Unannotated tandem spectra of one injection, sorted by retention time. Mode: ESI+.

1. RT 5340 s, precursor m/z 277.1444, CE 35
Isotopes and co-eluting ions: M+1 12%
mz[82.877] = 100
mz[135.042] = 15
mz[149.003] = 25
mz[163.080] = 9
mz[167.078] = 6
mz[175.147] = 13
mz[185.050] = 13
mz[189.018] = 20
mz[193.244] = 19
mz[195.088] = 26
mz[203.189] = 7
mz[221.016] = 9
mz[231.258] = 8
mz[235.259] = 80
mz[236.057] = 10
mz[241.238] = 22
mz[245.020] = 10
mz[259.246] = 75

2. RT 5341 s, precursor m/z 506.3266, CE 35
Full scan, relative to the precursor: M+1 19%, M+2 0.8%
mz[365.416] = 81
mz[419.411] = 5
mz[445.093] = 7
mz[457.263] = 4
mz[475.235] = 35
mz[487.534] = 8
mz[488.365] = 100

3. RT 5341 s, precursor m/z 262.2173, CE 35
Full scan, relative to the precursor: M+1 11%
mz[104.981] = 54
mz[121.928] = 100

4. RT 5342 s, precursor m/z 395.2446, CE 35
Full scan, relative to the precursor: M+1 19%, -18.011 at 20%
mz[146.988] = 21
mz[213.205] = 5
mz[215.275] = 6
mz[231.146] = 3
mz[237.210] = 3
mz[275.344] = 14
mz[279.322] = 6
mz[281.344] = 3
mz[283.009] = 6
mz[285.056] = 5
mz[297.347] = 5
mz[317.197] = 4
mz[341.382] = 14
mz[348.208] = 5
mz[349.331] = 3
mz[351.421] = 4
mz[359.312] = 41
mz[377.274] = 100

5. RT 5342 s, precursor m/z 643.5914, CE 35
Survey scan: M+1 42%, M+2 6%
mz[206.955] = 6
mz[266.990] = 8
mz[289.234] = 7
mz[303.341] = 5
mz[366.375] = 12
mz[495.421] = 10
mz[539.473] = 6
mz[551.657] = 5
mz[556.515] = 37
mz[584.341] = 9
mz[596.078] = 8
mz[598.327] = 5
mz[602.057] = 7
mz[607.750] = 6
mz[609.910] = 9
mz[611.588] = 13
mz[625.365] = 100
mz[626.298] = 26

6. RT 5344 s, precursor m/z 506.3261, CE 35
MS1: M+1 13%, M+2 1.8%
mz[227.207] = 3
mz[365.301] = 70
mz[419.224] = 16
mz[445.205] = 4
mz[449.457] = 3
mz[475.215] = 52
mz[478.538] = 2
mz[488.354] = 100

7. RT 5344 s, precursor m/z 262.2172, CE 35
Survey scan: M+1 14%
mz[104.983] = 56
mz[122.043] = 100

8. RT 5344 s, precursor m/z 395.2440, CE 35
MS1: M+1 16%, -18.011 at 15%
mz[147.019] = 18
mz[213.125] = 4
mz[215.036] = 3
mz[233.156] = 13
mz[241.138] = 4
mz[275.321] = 14
mz[279.200] = 4
mz[281.201] = 4
mz[293.280] = 6
mz[305.191] = 5
mz[319.215] = 6
mz[323.063] = 4
mz[341.361] = 22
mz[349.355] = 6
mz[359.328] = 29
mz[375.714] = 4
mz[376.713] = 10
mz[377.392] = 100

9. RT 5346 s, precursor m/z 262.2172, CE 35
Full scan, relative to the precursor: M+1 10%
mz[104.972] = 54
mz[121.930] = 100
mz[123.086] = 2

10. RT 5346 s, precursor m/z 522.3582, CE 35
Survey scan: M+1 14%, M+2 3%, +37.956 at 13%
mz[183.927] = 100
mz[504.375] = 64

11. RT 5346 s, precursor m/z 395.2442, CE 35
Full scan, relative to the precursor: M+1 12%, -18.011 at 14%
mz[146.957] = 7
mz[231.155] = 9
mz[233.091] = 9
mz[257.262] = 4
mz[261.157] = 5
mz[275.335] = 4
mz[293.178] = 5
mz[297.227] = 3
mz[299.307] = 5
mz[311.320] = 5
mz[313.240] = 5
mz[323.074] = 6
mz[341.286] = 14
mz[348.871] = 9
mz[359.318] = 41
mz[360.721] = 4
mz[377.366] = 100
mz[385.795] = 5

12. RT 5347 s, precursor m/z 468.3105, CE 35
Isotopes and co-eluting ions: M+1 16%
mz[163.029] = 4
mz[327.308] = 82
mz[355.103] = 3
mz[383.459] = 3
mz[384.355] = 7
mz[385.158] = 3
mz[409.479] = 6
mz[422.411] = 7
mz[425.800] = 4
mz[427.102] = 4
mz[439.787] = 12
mz[442.455] = 10
mz[449.700] = 12
mz[450.361] = 100
mz[453.440] = 4
mz[459.933] = 10

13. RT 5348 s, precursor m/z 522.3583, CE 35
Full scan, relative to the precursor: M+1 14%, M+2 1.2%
mz[183.997] = 100
mz[504.472] = 89

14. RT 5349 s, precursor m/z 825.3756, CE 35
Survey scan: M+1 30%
mz[271.050] = 100
mz[313.202] = 3
mz[675.350] = 4
mz[693.368] = 67
mz[807.323] = 2

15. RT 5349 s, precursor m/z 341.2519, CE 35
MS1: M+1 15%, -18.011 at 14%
mz[121.029] = 3
mz[135.127] = 2
mz[173.095] = 3
mz[187.045] = 2
mz[247.235] = 3
mz[295.280] = 2
mz[305.314] = 2
mz[323.283] = 100

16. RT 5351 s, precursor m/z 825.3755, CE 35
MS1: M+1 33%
mz[271.082] = 100
mz[313.174] = 3
mz[387.431] = 2
mz[675.280] = 4
mz[693.373] = 74
mz[807.484] = 2

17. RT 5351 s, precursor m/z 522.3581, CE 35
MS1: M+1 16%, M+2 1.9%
mz[184.032] = 100
mz[504.453] = 60

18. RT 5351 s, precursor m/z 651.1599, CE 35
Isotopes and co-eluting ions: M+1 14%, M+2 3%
mz[271.079] = 100
mz[433.119] = 5
mz[475.331] = 4
mz[519.242] = 74
mz[565.172] = 4
mz[632.480] = 2

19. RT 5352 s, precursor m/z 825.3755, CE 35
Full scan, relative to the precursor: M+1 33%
mz[271.100] = 100
mz[272.172] = 13
mz[313.232] = 2
mz[675.336] = 5
mz[693.315] = 62
mz[694.360] = 22

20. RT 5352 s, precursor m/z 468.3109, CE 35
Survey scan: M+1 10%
mz[187.888] = 7
mz[233.011] = 6
mz[287.046] = 5
mz[289.239] = 12
mz[327.365] = 66
mz[328.038] = 5
mz[329.242] = 5
mz[338.306] = 6
mz[366.084] = 8
mz[383.231] = 5
mz[422.003] = 5
mz[432.184] = 5
mz[433.177] = 11
mz[441.150] = 5
mz[446.535] = 7
mz[449.516] = 12
mz[450.357] = 100
mz[459.040] = 8

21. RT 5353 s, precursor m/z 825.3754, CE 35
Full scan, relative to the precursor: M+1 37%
mz[271.059] = 100
mz[313.207] = 2
mz[675.379] = 6
mz[693.348] = 72

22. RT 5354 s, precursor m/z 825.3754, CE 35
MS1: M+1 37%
mz[271.096] = 100
mz[272.135] = 12
mz[403.307] = 2
mz[675.323] = 3
mz[693.269] = 70
mz[694.353] = 18

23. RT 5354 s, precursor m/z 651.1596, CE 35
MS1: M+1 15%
mz[271.152] = 100
mz[403.184] = 2
mz[433.085] = 5
mz[475.163] = 2
mz[519.230] = 70
mz[565.087] = 6
mz[632.647] = 3
mz[633.448] = 3

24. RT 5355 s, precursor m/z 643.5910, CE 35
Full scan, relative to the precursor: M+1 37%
mz[223.227] = 9
mz[233.134] = 7
mz[351.037] = 9
mz[384.467] = 8
mz[422.263] = 8
mz[425.826] = 10
mz[455.186] = 12
mz[473.275] = 23
mz[487.690] = 8
mz[525.460] = 12
mz[541.294] = 9
mz[545.411] = 14
mz[547.648] = 8
mz[597.391] = 12
mz[599.035] = 7
mz[607.255] = 29
mz[625.489] = 100
mz[626.714] = 7

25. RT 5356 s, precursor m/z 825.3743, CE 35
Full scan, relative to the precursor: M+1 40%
mz[271.118] = 100
mz[272.167] = 7
mz[313.194] = 4
mz[675.338] = 4
mz[676.393] = 2
mz[693.303] = 71
mz[694.417] = 18

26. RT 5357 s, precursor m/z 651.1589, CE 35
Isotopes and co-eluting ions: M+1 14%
mz[271.082] = 100
mz[433.221] = 6
mz[475.259] = 3
mz[519.181] = 69
mz[565.135] = 10
mz[632.886] = 3
mz[633.640] = 2

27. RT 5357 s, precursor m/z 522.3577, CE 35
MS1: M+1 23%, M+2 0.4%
mz[184.027] = 100
mz[185.079] = 20
mz[478.311] = 5
mz[504.702] = 39
mz[505.471] = 55

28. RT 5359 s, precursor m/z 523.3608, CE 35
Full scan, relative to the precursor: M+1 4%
mz[183.990] = 100
mz[185.132] = 19
mz[463.095] = 2
mz[478.392] = 2
mz[504.494] = 41
mz[505.467] = 46

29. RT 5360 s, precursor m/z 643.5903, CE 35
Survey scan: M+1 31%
mz[273.282] = 23
mz[319.276] = 18
mz[381.348] = 15
mz[395.211] = 25
mz[400.241] = 48
mz[468.849] = 15
mz[474.226] = 25
mz[481.990] = 21
mz[512.879] = 19
mz[545.470] = 29
mz[549.990] = 33
mz[565.427] = 16
mz[577.242] = 30
mz[602.045] = 19
mz[607.385] = 20
mz[624.381] = 23
mz[625.515] = 100
mz[633.708] = 40

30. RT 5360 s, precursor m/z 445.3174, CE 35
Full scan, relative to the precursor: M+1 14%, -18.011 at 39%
mz[149.069] = 13
mz[185.077] = 11
mz[190.882] = 16
mz[235.119] = 20
mz[237.284] = 34
mz[249.090] = 18
mz[302.912] = 18
mz[371.183] = 27
mz[371.805] = 79
mz[385.353] = 65
mz[389.362] = 34
mz[403.199] = 32
mz[417.849] = 43
mz[427.358] = 100

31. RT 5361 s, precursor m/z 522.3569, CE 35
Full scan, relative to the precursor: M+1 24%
mz[184.043] = 100
mz[185.038] = 13
mz[504.446] = 36
mz[505.455] = 54

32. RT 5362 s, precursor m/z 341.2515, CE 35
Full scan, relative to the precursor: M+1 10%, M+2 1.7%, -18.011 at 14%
mz[135.002] = 2
mz[169.076] = 2
mz[173.034] = 2
mz[247.268] = 2
mz[305.168] = 4
mz[323.304] = 100

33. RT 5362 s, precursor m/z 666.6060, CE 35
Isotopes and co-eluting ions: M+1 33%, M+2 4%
mz[215.026] = 22
mz[288.212] = 16
mz[395.083] = 17
mz[440.340] = 16
mz[446.920] = 53
mz[490.888] = 23
mz[522.532] = 17
mz[524.581] = 36
mz[550.274] = 42
mz[561.392] = 17
mz[584.477] = 22
mz[610.429] = 100
mz[612.198] = 17
mz[617.284] = 16
mz[635.542] = 19
mz[638.654] = 16
mz[648.700] = 50
mz[649.849] = 26

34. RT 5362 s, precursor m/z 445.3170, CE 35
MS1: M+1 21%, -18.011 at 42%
mz[192.193] = 42
mz[317.015] = 49
mz[328.100] = 39
mz[389.297] = 100
mz[391.233] = 42
mz[403.247] = 60
mz[406.872] = 32
mz[421.841] = 46
mz[427.453] = 98
mz[428.085] = 40
mz[431.506] = 49

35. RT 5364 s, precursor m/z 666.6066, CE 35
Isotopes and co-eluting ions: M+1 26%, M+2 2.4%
mz[295.294] = 11
mz[319.251] = 11
mz[320.867] = 19
mz[337.109] = 16
mz[371.250] = 11
mz[399.348] = 24
mz[473.917] = 17
mz[508.241] = 28
mz[516.506] = 20
mz[517.960] = 17
mz[605.776] = 16
mz[609.613] = 15
mz[610.308] = 22
mz[620.401] = 23
mz[633.990] = 18
mz[635.772] = 16
mz[648.424] = 100
mz[649.210] = 12

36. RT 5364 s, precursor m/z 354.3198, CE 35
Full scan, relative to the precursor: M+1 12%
mz[295.257] = 7
mz[313.261] = 100
mz[331.063] = 49
mz[336.392] = 10

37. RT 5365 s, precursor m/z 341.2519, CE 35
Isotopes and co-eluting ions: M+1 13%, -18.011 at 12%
mz[135.076] = 3
mz[173.016] = 2
mz[305.304] = 4
mz[323.292] = 100

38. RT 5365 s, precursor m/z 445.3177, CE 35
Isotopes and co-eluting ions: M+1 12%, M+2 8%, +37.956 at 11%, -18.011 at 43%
mz[163.803] = 15
mz[193.075] = 13
mz[217.204] = 18
mz[263.128] = 14
mz[267.145] = 14
mz[291.201] = 18
mz[340.241] = 18
mz[343.133] = 18
mz[371.270] = 25
mz[372.177] = 22
mz[389.825] = 15
mz[399.173] = 42
mz[400.097] = 13
mz[401.361] = 29
mz[417.398] = 16
mz[427.431] = 100
mz[429.199] = 16
mz[430.370] = 19

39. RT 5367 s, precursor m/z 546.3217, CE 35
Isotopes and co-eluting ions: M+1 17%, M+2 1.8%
mz[319.337] = 3
mz[331.358] = 4
mz[351.323] = 2
mz[362.269] = 7
mz[374.333] = 2
mz[380.227] = 11
mz[405.465] = 43
mz[448.411] = 3
mz[485.391] = 69
mz[486.487] = 2
mz[503.381] = 21
mz[527.800] = 16
mz[528.440] = 100

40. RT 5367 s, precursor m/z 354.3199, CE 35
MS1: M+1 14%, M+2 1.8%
mz[129.165] = 2
mz[295.243] = 9
mz[313.282] = 100
mz[326.360] = 8
mz[331.112] = 47
mz[336.369] = 12

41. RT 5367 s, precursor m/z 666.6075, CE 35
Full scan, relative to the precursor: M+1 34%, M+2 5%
mz[248.988] = 15
mz[289.363] = 16
mz[316.186] = 18
mz[346.297] = 15
mz[376.395] = 14
mz[426.239] = 10
mz[515.500] = 12
mz[556.588] = 13
mz[561.870] = 12
mz[563.690] = 13
mz[608.043] = 11
mz[624.102] = 20
mz[635.498] = 22
mz[644.243] = 19
mz[646.483] = 27
mz[648.507] = 100
mz[649.570] = 19
mz[650.539] = 10

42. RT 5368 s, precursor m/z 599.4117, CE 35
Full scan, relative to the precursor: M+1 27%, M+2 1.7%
mz[207.189] = 10
mz[221.158] = 29
mz[233.127] = 9
mz[289.211] = 7
mz[377.414] = 11
mz[385.401] = 7
mz[387.431] = 10
mz[391.294] = 6
mz[401.242] = 9
mz[405.177] = 13
mz[457.483] = 8
mz[471.535] = 8
mz[507.479] = 91
mz[541.440] = 13
mz[545.550] = 11
mz[563.577] = 10
mz[580.940] = 19
mz[581.608] = 100

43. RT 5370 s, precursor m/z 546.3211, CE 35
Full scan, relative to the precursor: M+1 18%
mz[331.322] = 3
mz[362.356] = 6
mz[366.312] = 2
mz[380.339] = 11
mz[405.401] = 44
mz[448.496] = 4
mz[485.374] = 67
mz[486.346] = 2
mz[503.373] = 24
mz[527.767] = 12
mz[528.459] = 100

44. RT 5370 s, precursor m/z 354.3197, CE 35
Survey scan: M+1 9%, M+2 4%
mz[129.000] = 2
mz[295.250] = 7
mz[313.216] = 100
mz[326.349] = 6
mz[331.015] = 50
mz[336.278] = 12

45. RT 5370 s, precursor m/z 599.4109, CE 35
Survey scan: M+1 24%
mz[209.132] = 9
mz[221.137] = 16
mz[341.250] = 9
mz[353.276] = 7
mz[369.453] = 13
mz[379.332] = 8
mz[383.338] = 9
mz[387.274] = 14
mz[389.103] = 7
mz[391.292] = 9
mz[405.404] = 24
mz[419.377] = 12
mz[423.241] = 13
mz[507.435] = 92
mz[545.393] = 9
mz[563.470] = 22
mz[581.376] = 100
mz[582.314] = 7

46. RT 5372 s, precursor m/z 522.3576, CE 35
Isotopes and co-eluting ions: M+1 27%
mz[183.979] = 100
mz[504.482] = 66

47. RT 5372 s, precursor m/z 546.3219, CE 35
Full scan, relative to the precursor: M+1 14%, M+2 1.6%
mz[319.388] = 2
mz[351.331] = 2
mz[362.409] = 4
mz[380.259] = 8
mz[392.480] = 3
mz[405.378] = 33
mz[448.509] = 4
mz[485.344] = 62
mz[503.327] = 22
mz[528.311] = 100

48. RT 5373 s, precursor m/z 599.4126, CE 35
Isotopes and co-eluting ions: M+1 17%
mz[206.977] = 8
mz[221.256] = 21
mz[233.159] = 6
mz[247.244] = 7
mz[369.453] = 9
mz[378.282] = 8
mz[387.303] = 12
mz[391.463] = 8
mz[405.269] = 6
mz[415.337] = 11
mz[423.403] = 18
mz[441.439] = 6
mz[493.286] = 6
mz[507.478] = 79
mz[545.495] = 6
mz[563.376] = 12
mz[581.451] = 100
mz[582.206] = 12

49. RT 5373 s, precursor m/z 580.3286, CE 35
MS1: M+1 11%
mz[269.247] = 24
mz[312.221] = 3
mz[349.158] = 11
mz[392.439] = 24
mz[410.271] = 100
mz[421.324] = 10
mz[439.423] = 11
mz[446.368] = 15
mz[464.274] = 60
mz[482.299] = 22
mz[531.471] = 4
mz[561.417] = 10
mz[562.296] = 14

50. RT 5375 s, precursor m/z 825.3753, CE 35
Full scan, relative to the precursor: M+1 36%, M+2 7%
mz[271.093] = 100
mz[324.394] = 2
mz[351.734] = 2
mz[675.401] = 9
mz[693.370] = 67
mz[766.633] = 4
mz[807.462] = 6

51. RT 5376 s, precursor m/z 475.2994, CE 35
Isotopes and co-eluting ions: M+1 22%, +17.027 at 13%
mz[225.178] = 4
mz[227.075] = 2
mz[247.215] = 3
mz[271.184] = 14
mz[311.165] = 3
mz[313.318] = 60
mz[326.978] = 3
mz[331.306] = 2
mz[363.234] = 23
mz[414.443] = 3
mz[419.227] = 100
mz[456.661] = 3
mz[457.265] = 25
mz[457.874] = 3

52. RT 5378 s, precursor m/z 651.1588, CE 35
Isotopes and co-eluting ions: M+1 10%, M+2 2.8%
mz[271.171] = 100
mz[433.173] = 5
mz[475.129] = 3
mz[519.213] = 67
mz[565.212] = 4

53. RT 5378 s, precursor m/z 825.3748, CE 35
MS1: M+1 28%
mz[271.051] = 100
mz[313.188] = 2
mz[378.945] = 3
mz[613.848] = 3
mz[627.744] = 2
mz[675.650] = 5
mz[691.580] = 3
mz[693.267] = 72
mz[739.693] = 3
mz[785.859] = 2
mz[806.663] = 6

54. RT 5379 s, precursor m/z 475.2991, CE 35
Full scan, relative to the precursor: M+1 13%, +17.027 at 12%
mz[253.236] = 2
mz[271.157] = 6
mz[308.724] = 3
mz[313.305] = 46
mz[345.237] = 6
mz[358.266] = 3
mz[363.204] = 15
mz[385.430] = 3
mz[417.223] = 2
mz[419.180] = 100
mz[431.030] = 2
mz[439.259] = 6
mz[443.301] = 4
mz[444.295] = 2
mz[457.404] = 25

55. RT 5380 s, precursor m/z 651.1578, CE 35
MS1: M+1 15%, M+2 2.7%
mz[271.083] = 100
mz[403.113] = 3
mz[433.168] = 5
mz[475.207] = 3
mz[519.233] = 61
mz[565.248] = 4
mz[632.569] = 3
mz[633.380] = 2

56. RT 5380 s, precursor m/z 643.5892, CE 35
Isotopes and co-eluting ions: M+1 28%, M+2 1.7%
mz[261.155] = 14
mz[322.727] = 8
mz[393.263] = 11
mz[403.369] = 11
mz[419.021] = 9
mz[427.254] = 8
mz[448.775] = 10
mz[482.313] = 15
mz[489.873] = 12
mz[514.626] = 10
mz[535.594] = 17
mz[555.464] = 14
mz[605.385] = 16
mz[607.338] = 20
mz[618.497] = 7
mz[625.638] = 100
mz[626.578] = 13
mz[627.934] = 9

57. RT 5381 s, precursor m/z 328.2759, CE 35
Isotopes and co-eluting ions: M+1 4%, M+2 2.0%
mz[110.884] = 2
mz[131.076] = 2
mz[143.033] = 5
mz[144.066] = 3
mz[168.943] = 3
mz[183.026] = 3
mz[213.144] = 3
mz[214.074] = 4
mz[227.153] = 4
mz[228.153] = 5
mz[249.279] = 3
mz[250.211] = 5
mz[279.215] = 3
mz[282.260] = 6
mz[292.312] = 5
mz[297.173] = 5
mz[299.278] = 3
mz[310.267] = 100

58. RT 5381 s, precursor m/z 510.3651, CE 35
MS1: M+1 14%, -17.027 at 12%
mz[190.090] = 14
mz[260.248] = 12
mz[308.007] = 11
mz[348.272] = 19
mz[376.294] = 14
mz[384.772] = 27
mz[408.479] = 18
mz[426.013] = 11
mz[439.533] = 14
mz[443.514] = 14
mz[446.357] = 17
mz[456.303] = 20
mz[464.062] = 15
mz[474.101] = 11
mz[479.304] = 13
mz[487.579] = 12
mz[492.379] = 100

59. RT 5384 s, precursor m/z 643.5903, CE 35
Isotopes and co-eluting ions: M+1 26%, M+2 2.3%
mz[291.282] = 9
mz[295.239] = 10
mz[353.288] = 10
mz[437.297] = 12
mz[440.314] = 11
mz[461.812] = 7
mz[474.760] = 8
mz[487.470] = 11
mz[531.524] = 9
mz[539.023] = 12
mz[541.354] = 7
mz[545.531] = 13
mz[573.599] = 16
mz[597.278] = 9
mz[607.529] = 9
mz[616.366] = 10
mz[625.389] = 100
mz[626.480] = 9

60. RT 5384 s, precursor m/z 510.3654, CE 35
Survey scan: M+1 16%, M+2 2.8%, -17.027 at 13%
mz[228.915] = 26
mz[286.301] = 15
mz[295.025] = 17
mz[300.932] = 15
mz[338.210] = 18
mz[351.084] = 15
mz[382.658] = 27
mz[423.423] = 32
mz[456.543] = 33
mz[465.440] = 25
mz[474.716] = 20
mz[475.861] = 18
mz[478.872] = 17
mz[486.805] = 30
mz[492.551] = 100
mz[497.173] = 23
mz[501.895] = 36
mz[504.908] = 22

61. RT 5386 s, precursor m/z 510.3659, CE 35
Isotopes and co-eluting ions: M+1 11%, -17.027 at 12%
mz[198.137] = 28
mz[213.207] = 23
mz[253.248] = 15
mz[253.856] = 18
mz[309.228] = 23
mz[353.247] = 20
mz[375.337] = 15
mz[393.171] = 27
mz[404.177] = 15
mz[419.959] = 18
mz[446.689] = 24
mz[450.201] = 15
mz[465.019] = 15
mz[468.529] = 20
mz[480.513] = 26
mz[482.401] = 21
mz[492.385] = 100
mz[500.985] = 65

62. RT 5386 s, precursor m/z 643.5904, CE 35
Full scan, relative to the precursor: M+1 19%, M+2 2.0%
mz[206.091] = 20
mz[356.173] = 19
mz[370.267] = 24
mz[374.776] = 16
mz[421.228] = 12
mz[461.886] = 22
mz[469.462] = 17
mz[509.521] = 16
mz[532.116] = 16
mz[540.735] = 14
mz[546.772] = 47
mz[579.302] = 14
mz[594.553] = 18
mz[601.357] = 14
mz[607.905] = 16
mz[624.710] = 12
mz[625.497] = 100
mz[626.312] = 28

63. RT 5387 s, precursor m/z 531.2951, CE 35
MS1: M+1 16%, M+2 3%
mz[239.054] = 17
mz[243.152] = 16
mz[347.321] = 16
mz[351.155] = 36
mz[397.357] = 16
mz[415.367] = 18
mz[433.671] = 33
mz[453.726] = 19
mz[461.458] = 17
mz[471.358] = 32
mz[472.459] = 20
mz[473.211] = 30
mz[481.723] = 21
mz[485.496] = 22
mz[495.372] = 18
mz[496.396] = 17
mz[513.204] = 100
mz[522.270] = 19

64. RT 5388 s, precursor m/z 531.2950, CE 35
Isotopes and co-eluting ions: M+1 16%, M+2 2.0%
mz[276.926] = 16
mz[298.223] = 22
mz[339.190] = 26
mz[349.255] = 28
mz[389.229] = 16
mz[396.927] = 22
mz[442.482] = 25
mz[457.208] = 18
mz[475.419] = 26
mz[485.442] = 52
mz[489.900] = 57
mz[499.438] = 18
mz[503.573] = 29
mz[513.416] = 100
mz[514.509] = 20
mz[523.278] = 22

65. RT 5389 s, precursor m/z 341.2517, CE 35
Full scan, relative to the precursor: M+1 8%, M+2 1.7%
mz[135.113] = 3
mz[183.130] = 2
mz[247.295] = 3
mz[299.211] = 2
mz[305.275] = 4
mz[323.294] = 100

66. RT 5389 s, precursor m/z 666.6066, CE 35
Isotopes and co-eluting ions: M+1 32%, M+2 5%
mz[201.170] = 20
mz[335.275] = 13
mz[339.270] = 15
mz[360.403] = 20
mz[433.312] = 12
mz[439.466] = 14
mz[469.298] = 16
mz[485.418] = 13
mz[553.015] = 12
mz[583.339] = 12
mz[600.464] = 15
mz[604.075] = 17
mz[607.045] = 15
mz[609.153] = 21
mz[620.294] = 26
mz[622.261] = 19
mz[648.395] = 100
mz[649.227] = 19

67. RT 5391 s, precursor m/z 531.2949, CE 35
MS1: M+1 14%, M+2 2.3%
mz[221.193] = 16
mz[351.081] = 13
mz[353.392] = 15
mz[363.237] = 15
mz[371.186] = 12
mz[397.224] = 13
mz[401.751] = 11
mz[414.395] = 11
mz[428.829] = 11
mz[449.842] = 15
mz[470.466] = 22
mz[513.374] = 100
mz[516.406] = 14

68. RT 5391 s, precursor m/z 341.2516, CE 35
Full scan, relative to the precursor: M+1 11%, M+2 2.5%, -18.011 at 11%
mz[120.975] = 2
mz[135.063] = 2
mz[187.036] = 2
mz[247.268] = 3
mz[305.290] = 3
mz[323.275] = 100

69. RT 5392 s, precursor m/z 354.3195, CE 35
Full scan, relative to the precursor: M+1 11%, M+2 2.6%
mz[295.161] = 9
mz[313.266] = 100
mz[326.397] = 7
mz[331.071] = 49
mz[336.282] = 16

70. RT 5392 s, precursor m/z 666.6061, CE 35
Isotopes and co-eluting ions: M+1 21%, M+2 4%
mz[224.260] = 44
mz[282.073] = 40
mz[284.961] = 51
mz[289.217] = 36
mz[494.563] = 28
mz[510.684] = 36
mz[525.357] = 28
mz[531.977] = 29
mz[532.699] = 28
mz[536.599] = 58
mz[565.856] = 48
mz[568.519] = 31
mz[599.499] = 46
mz[603.149] = 46
mz[605.706] = 35
mz[623.087] = 75
mz[628.023] = 39
mz[648.628] = 100

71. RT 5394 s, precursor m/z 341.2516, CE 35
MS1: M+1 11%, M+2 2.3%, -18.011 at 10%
mz[121.014] = 2
mz[135.038] = 3
mz[173.074] = 3
mz[247.239] = 3
mz[305.276] = 4
mz[323.341] = 100

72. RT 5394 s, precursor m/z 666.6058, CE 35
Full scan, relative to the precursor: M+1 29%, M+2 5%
mz[252.203] = 19
mz[345.153] = 21
mz[387.987] = 19
mz[410.691] = 22
mz[465.252] = 21
mz[549.658] = 21
mz[553.952] = 19
mz[562.453] = 22
mz[568.709] = 19
mz[585.708] = 19
mz[589.493] = 24
mz[591.164] = 22
mz[599.077] = 26
mz[607.447] = 19
mz[610.278] = 49
mz[634.329] = 36
mz[641.427] = 43
mz[648.463] = 100

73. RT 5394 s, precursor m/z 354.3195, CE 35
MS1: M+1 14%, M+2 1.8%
mz[295.278] = 7
mz[313.193] = 100
mz[331.093] = 53
mz[336.301] = 12

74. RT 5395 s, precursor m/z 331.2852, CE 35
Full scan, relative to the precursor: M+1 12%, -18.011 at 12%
mz[150.979] = 13
mz[181.114] = 13
mz[188.827] = 14
mz[203.235] = 16
mz[204.009] = 16
mz[206.164] = 13
mz[209.046] = 15
mz[219.084] = 23
mz[255.045] = 30
mz[267.116] = 14
mz[271.260] = 32
mz[281.137] = 13
mz[283.337] = 16
mz[289.236] = 13
mz[295.294] = 17
mz[303.305] = 45
mz[314.277] = 19
mz[316.184] = 100

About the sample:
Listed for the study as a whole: Petroselinum crispum, blank sample
Mass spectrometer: LTQ-FT (Thermo Fisher Scientific)
Run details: cultivar: Paramount; organism: Petroselinum crispum; treatment: cultivation shelf grown, 34S labeled
Project: LC-MS analysis of parsley
